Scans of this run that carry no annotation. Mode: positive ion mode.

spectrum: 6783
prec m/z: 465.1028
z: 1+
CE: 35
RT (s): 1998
         m/z          int
=========================
     303.043          100
     304.090            4

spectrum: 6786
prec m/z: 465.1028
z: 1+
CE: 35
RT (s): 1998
         m/z          int
=========================
     303.070          100

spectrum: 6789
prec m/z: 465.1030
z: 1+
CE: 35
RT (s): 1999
         m/z          int
=========================
     303.026          100
     304.092            4

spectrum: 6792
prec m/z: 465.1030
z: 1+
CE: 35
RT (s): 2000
         m/z          int
=========================
     303.074          100
     304.052            4

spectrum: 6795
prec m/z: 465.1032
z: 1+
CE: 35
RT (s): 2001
         m/z          int
=========================
     303.091          100

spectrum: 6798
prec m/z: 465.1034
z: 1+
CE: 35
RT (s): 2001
         m/z          int
=========================
     303.098          100

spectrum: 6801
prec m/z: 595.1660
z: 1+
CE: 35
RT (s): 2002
         m/z          int
=========================
     287.058           32
     433.028          100
     433.938            5

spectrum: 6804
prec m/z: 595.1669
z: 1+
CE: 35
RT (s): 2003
         m/z          int
=========================
     287.091           33
     432.994          100
     433.942            5

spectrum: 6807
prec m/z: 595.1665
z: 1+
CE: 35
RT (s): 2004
         m/z          int
=========================
     287.064           33
     433.014          100
     433.951            5

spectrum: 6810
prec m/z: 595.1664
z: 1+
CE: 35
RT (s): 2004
         m/z          int
=========================
     287.034           31
     432.982          100

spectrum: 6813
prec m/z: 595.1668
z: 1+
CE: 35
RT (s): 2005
         m/z          int
=========================
     287.103           33
     432.977          100
     449.119            4

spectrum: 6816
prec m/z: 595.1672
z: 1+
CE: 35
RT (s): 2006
         m/z          int
=========================
     287.035           35
     433.020          100
     449.170            4

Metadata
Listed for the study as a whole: Lotus japonicus, blank sample
Mass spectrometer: LTQ-FT (Thermo Fisher Scientific)
Sample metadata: tissue: flower; ecotype: MG-20; organism: Lotus japonicus
Data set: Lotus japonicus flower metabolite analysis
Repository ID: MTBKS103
